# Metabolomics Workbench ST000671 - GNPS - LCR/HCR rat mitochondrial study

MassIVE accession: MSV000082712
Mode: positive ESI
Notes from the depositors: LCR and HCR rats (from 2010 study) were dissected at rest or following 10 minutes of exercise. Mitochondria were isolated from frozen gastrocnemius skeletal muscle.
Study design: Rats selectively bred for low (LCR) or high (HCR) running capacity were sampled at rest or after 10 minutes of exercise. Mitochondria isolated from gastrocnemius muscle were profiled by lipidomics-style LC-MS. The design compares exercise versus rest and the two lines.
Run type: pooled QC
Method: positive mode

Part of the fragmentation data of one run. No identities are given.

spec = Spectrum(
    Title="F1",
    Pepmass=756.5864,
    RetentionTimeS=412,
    mass=np.array([125.003,184.074,264.262,615.530,756.583]),
    i=np.array([1,20,1,17,100])
)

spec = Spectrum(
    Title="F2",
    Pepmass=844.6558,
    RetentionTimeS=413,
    mass=np.array([184.074,659.607,786.598,844.650]),
    i=np.array([13,4,100,19])
)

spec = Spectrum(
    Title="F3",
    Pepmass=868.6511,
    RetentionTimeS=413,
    mass=np.array([184.073,628.531,769.567,808.018,810.598,868.651]),
    i=np.array([13,2,2,1,100,15])
)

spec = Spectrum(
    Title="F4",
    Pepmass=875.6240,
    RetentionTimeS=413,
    mass=np.array([184.072,225.098,341.302,651.532,774.524,774.544,787.595,788.567,788.607,809.556,815.543,875.613]),
    i=np.array([3,2,2,100,3,11,7,2,16,1,2,24])
)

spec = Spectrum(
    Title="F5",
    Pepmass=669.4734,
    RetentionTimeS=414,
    mass=np.array([57.073,163.109,165.095,184.073,233.194,277.209,283.252,283.265,321.239,403.236,515.367,568.337,669.475]),
    i=np.array([1,3,5,44,3,3,2,6,5,8,10,52,100])
)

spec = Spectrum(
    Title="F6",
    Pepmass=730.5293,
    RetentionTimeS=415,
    mass=np.array([184.073,185.138,209.131,227.176,311.238,385.273,387.286,550.565,568.559,589.509,589.531,695.479,713.519,713.541]),
    i=np.array([11,5,4,5,5,100,4,15,25,5,4,9,7,15])
)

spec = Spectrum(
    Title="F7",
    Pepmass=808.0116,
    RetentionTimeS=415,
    mass=np.array([125.002,184.074,185.077,625.503,625.527,651.546,652.541,666.556,749.514,749.535,786.592,787.567,787.607]),
    i=np.array([7,100,11,2,5,4,23,17,7,3,24,5,17])
)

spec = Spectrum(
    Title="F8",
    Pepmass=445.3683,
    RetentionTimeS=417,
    mass=np.array([57.078,81.074,139.073,165.084,189.127,205.200,289.284,307.298,315.176,316.180,427.341,428.296,428.315,445.369]),
    i=np.array([2,3,10,3,2,2,4,6,11,12,3,14,9,100])
)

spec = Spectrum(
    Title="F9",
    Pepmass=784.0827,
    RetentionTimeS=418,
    mass=np.array([125.001,184.073,185.078,342.305,600.519,603.508,603.546,627.544,628.530,642.555,781.067]),
    i=np.array([5,100,15,2,5,2,3,8,9,4,3])
)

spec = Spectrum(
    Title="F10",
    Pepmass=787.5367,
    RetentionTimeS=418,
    mass=np.array([86.098,125.001,184.074,185.077,785.092]),
    i=np.array([2,3,100,16,3])
)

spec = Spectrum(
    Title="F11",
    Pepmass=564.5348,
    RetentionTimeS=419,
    mass=np.array([67.056,133.081,250.249,262.256,280.262,516.518,528.501,528.526,546.528,564.526]),
    i=np.array([1,1,2,60,5,2,12,8,100,17])
)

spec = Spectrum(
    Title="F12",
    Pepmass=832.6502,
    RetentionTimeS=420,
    mass=np.array([184.072,277.219,341.305,369.212,603.528,604.540,627.545,649.518,744.592,745.560,773.510,774.600,789.477]),
    i=np.array([25,7,5,5,10,30,10,100,4,29,94,20,9])
)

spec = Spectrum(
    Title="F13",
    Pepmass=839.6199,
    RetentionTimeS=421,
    mass=np.array([184.073,185.077,186.076,653.546,654.552,836.620,839.624]),
    i=np.array([11,3,2,2,3,1,100])
)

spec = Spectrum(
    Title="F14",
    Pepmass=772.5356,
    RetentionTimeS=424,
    mass=np.array([57.074,86.097,170.059,184.074,385.276,526.298,603.511,603.537,603.564,629.543,630.540,631.517,631.560,752.521]),
    i=np.array([4,4,10,81,31,33,6,30,15,24,33,9,100,6])
)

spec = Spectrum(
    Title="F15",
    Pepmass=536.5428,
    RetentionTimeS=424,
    mass=np.array([252.271,264.267,265.273,266.272,282.276,283.285,506.511,518.523]),
    i=np.array([6,59,100,58,16,20,8,22])
)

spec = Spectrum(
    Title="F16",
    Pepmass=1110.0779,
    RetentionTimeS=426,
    mass=np.array([445.371,446.371,557.547,558.545,648.426,1110.072]),
    i=np.array([2,3,2,85,1,100])
)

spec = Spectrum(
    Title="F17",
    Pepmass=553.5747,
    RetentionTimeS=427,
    mass=np.array([252.269,253.274,264.269,265.273,270.281,282.280,283.283,505.518,517.517,535.529]),
    i=np.array([4,4,49,54,1,7,8,4,14,100])
)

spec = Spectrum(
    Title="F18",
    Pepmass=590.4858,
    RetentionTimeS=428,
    mass=np.array([590.369,590.392,590.491,590.579]),
    i=np.array([5,14,100,26])
)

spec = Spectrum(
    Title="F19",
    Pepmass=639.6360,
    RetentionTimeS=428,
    mass=np.array([88.115,252.268,264.270,282.288,534.526,552.516,552.535,552.559,639.641]),
    i=np.array([31,1,10,3,35,1,4,4,100])
)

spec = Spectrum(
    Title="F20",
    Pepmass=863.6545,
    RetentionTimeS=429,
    mass=np.array([88.113,184.076,307.314,385.272,392.294,466.336,508.286,635.519,635.555,776.562,830.488,863.649]),
    i=np.array([1,4,2,30,20,1,6,8,3,100,7,78])
)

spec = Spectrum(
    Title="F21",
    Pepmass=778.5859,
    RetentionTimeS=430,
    mass=np.array([295.320,307.302,385.275,386.278,387.283,389.308,392.294,393.297,394.300,509.287,510.291,636.541,637.550,760.556]),
    i=np.array([5,5,45,100,88,9,44,50,28,5,8,7,78,9])
)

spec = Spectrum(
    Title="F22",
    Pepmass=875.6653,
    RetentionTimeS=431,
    mass=np.array([367.193,368.197,385.271,392.291,492.367,635.538,635.555,762.588,772.472,776.564,788.604,814.511,815.513,875.678]),
    i=np.array([4,7,15,11,3,5,3,3,5,51,3,6,100,10])
)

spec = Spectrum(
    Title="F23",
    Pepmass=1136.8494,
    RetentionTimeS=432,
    mass=np.array([165.098,233.152,411.352,428.021,429.373,762.630,1136.854]),
    i=np.array([1,1,1,1,65,1,100])
)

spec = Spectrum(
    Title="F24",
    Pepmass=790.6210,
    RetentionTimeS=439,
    mass=np.array([184.074,185.076,186.076,385.275,406.309,508.279,649.550,649.583,772.561,790.618]),
    i=np.array([13,3,1,12,6,1,2,1,1,100])
)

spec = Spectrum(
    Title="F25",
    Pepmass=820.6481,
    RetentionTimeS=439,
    mass=np.array([184.073,579.527,580.541,679.567,721.560,760.158,760.515,762.599]),
    i=np.array([26,1,2,6,1,1,2,100])
)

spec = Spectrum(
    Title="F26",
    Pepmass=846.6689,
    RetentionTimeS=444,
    mass=np.array([184.073,651.541,661.612,763.607,786.083,788.614]),
    i=np.array([13,1,27,1,1,100])
)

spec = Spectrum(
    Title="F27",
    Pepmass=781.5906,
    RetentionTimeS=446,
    mass=np.array([57.074,184.076,389.300,390.300,598.490,639.562,639.573,640.572,722.450,722.473,781.583]),
    i=np.array([1,4,4,2,3,4,2,27,2,4,100])
)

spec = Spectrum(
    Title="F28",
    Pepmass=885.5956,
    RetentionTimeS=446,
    mass=np.array([786.619,800.535,825.524,826.571,827.580,868.579,885.596]),
    i=np.array([3,3,4,1,7,15,100])
)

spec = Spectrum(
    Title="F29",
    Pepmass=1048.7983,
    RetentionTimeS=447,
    mass=np.array([163.110,184.069,429.373,649.439,658.536,658.558,1030.721,1031.730,1040.134,1048.796]),
    i=np.array([1,2,98,3,6,7,4,2,4,100])
)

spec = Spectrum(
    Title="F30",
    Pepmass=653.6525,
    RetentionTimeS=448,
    mass=np.array([88.114,151.071,264.264,264.279,548.540,636.386,636.525,653.649]),
    i=np.array([59,22,7,15,100,85,45,92])
)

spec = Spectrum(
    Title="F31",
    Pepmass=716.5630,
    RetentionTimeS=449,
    mass=np.array([100.112,313.276,325.274,339.284,356.976,392.295,413.263,575.484,575.497,575.527,609.244,609.276,699.367,716.557]),
    i=np.array([15,6,11,13,6,6,5,5,5,15,10,7,5,100])
)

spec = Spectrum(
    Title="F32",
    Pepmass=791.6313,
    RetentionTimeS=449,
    mass=np.array([184.074,185.076,186.078,385.266,385.281,386.280,406.300,406.318,407.308,650.511,650.538,651.531,748.474,758.533]),
    i=np.array([100,31,23,21,14,35,13,6,19,5,34,61,5,6])
)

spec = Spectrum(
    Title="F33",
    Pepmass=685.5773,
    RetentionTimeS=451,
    mass=np.array([91.055,214.169,227.175,265.251,270.229,311.238,312.242,339.290,340.296,385.266,386.265,386.284,650.539,668.536]),
    i=np.array([3,4,4,6,4,12,11,100,76,3,10,5,30,37])
)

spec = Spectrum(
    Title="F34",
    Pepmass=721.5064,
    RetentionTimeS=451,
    mass=np.array([59.062,59.072,451.217,579.512,579.535,580.536,639.513,721.510]),
    i=np.array([3,1,3,3,11,49,5,100])
)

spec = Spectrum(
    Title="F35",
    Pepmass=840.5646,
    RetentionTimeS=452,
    mass=np.array([133.083,184.072,233.187,277.208,413.271,781.491,781.522,782.562,823.560,840.570]),
    i=np.array([1,8,1,1,1,3,10,8,13,100])
)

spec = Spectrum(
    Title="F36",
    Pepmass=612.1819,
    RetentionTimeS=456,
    mass=np.array([264.238,313.270,314.277,337.269,337.282,338.277,339.287,355.068,356.078,357.080,576.511,577.519,594.502,612.174]),
    i=np.array([8,46,51,9,34,48,4,7,18,14,100,38,9,54])
)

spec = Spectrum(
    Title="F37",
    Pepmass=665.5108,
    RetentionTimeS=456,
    mass=np.array([277.219,278.217,328.077,440.215,441.212,495.277,496.273,497.276,552.335,553.336,608.389,609.396,648.453,665.508]),
    i=np.array([1,2,1,2,4,2,10,14,6,7,5,21,3,100])
)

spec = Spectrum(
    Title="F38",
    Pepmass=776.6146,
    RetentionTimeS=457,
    mass=np.array([184.073,184.085,294.311,385.272,390.284,392.296,551.330,607.397,615.508,635.532,663.462,716.435,716.460,776.606]),
    i=np.array([10,3,5,39,2,12,3,4,4,7,7,2,9,100])
)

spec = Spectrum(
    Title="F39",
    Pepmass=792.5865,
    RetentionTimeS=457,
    mass=np.array([129.139,130.093,184.074,341.306,385.287,387.287,406.303,651.535,651.568]),
    i=np.array([3,1,4,6,1,21,5,100,6])
)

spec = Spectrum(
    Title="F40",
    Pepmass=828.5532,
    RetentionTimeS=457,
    mass=np.array([184.076,645.477,645.494,645.507,768.520,768.562,769.451,769.470,769.500,769.535,828.550]),
    i=np.array([1,10,4,6,24,13,9,3,6,1,100])
)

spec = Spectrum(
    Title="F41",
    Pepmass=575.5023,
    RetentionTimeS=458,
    mass=np.array([67.056,123.117,263.241,305.143,502.451]),
    i=np.array([18,25,24,39,100])
)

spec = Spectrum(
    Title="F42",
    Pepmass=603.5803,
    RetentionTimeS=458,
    mass=np.array([88.118,530.515,603.582]),
    i=np.array([2,5,100])
)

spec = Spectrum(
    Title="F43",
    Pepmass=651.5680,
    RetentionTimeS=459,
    mass=np.array([59.066,261.100,534.526,651.568]),
    i=np.array([5,22,100,34])
)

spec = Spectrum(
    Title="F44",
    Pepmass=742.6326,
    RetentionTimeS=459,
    mass=np.array([184.070,406.311,601.512,627.544,699.481,725.503,742.641]),
    i=np.array([38,17,28,21,22,30,100])
)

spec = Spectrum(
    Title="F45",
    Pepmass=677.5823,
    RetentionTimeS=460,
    mass=np.array([59.063,184.072,579.542,677.589]),
    i=np.array([13,3,19,100])
)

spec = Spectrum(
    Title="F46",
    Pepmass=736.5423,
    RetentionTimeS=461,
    mass=np.array([74.098,693.535,736.543]),
    i=np.array([2,7,100])
)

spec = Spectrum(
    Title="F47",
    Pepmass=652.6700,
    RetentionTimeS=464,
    mass=np.array([59.061,297.282,311.293]),
    i=np.array([15,65,100])
)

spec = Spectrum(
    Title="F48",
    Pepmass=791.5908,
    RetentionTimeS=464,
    mass=np.array([59.062,184.071,185.073,479.170,606.550,650.522,791.581]),
    i=np.array([2,24,4,5,5,7,100])
)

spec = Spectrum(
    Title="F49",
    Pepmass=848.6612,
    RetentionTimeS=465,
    mass=np.array([184.083,185.072,355.071,663.622,788.488,789.485,790.582,848.662]),
    i=np.array([5,1,1,6,3,5,6,100])
)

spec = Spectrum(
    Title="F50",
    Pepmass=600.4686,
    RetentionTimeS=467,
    mass=np.array([133.083,221.133,355.287,383.321,415.252,439.372,600.476]),
    i=np.array([9,4,15,79,32,33,100])
)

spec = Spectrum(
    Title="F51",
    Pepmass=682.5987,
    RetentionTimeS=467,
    mass=np.array([100.110,497.272,609.400,665.446,665.466,682.596]),
    i=np.array([2,16,9,19,100,50])
)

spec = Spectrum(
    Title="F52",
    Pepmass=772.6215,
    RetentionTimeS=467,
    mass=np.array([184.073,579.547,631.546,729.515,772.613]),
    i=np.array([24,2,2,2,100])
)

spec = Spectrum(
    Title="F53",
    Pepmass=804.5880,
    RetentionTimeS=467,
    mass=np.array([184.072,385.284,413.265,414.271,621.486,663.565,745.476,746.616]),
    i=np.array([8,17,100,84,51,3,52,18])
)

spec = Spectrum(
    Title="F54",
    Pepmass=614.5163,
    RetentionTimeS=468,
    mass=np.array([100.113,314.271,579.516,597.375,614.509]),
    i=np.array([25,3,4,17,100])
)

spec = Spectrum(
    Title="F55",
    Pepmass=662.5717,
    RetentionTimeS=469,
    mass=np.array([123.119,313.278,339.284,351.312,353.354,363.290,365.303,627.505,627.535,627.563,645.513,645.540,645.555,662.577]),
    i=np.array([5,8,30,11,5,19,30,11,95,11,7,27,7,100])
)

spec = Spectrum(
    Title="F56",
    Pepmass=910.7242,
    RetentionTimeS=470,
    mass=np.array([100.112,264.275,265.279,612.610,630.625,631.626,792.661,793.639,793.674,810.660,811.671,811.699,892.701,910.723]),
    i=np.array([4,4,3,3,4,10,7,3,17,2,10,5,3,100])
)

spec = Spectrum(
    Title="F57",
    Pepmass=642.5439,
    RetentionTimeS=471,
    mass=np.array([143.086,171.121,197.133,213.160,240.270,385.274,533.475,625.512,625.555,642.538]),
    i=np.array([1,2,1,2,6,100,1,13,1,57])
)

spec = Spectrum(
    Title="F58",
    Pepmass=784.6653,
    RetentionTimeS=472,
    mass=np.array([146.982,184.073,185.070,264.269,282.279,579.536,586.590,588.599,601.519,604.600,622.609,725.505,766.650,784.661]),
    i=np.array([2,27,2,23,3,5,10,2,13,37,5,20,100,37])
)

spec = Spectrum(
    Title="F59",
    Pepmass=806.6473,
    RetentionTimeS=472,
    mass=np.array([125.003,184.074,387.278,387.297,414.277,415.315,420.318,420.339,510.310,665.573,665.603,804.006,806.646]),
    i=np.array([1,12,1,3,1,1,1,1,1,1,1,1,100])
)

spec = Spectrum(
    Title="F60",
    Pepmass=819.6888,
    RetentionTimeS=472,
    mass=np.array([184.068,184.079,429.241,429.253,636.621,640.612,699.495,760.609,761.596,802.668,802.715,819.687]),
    i=np.array([13,15,48,22,22,38,17,56,41,100,12,72])
)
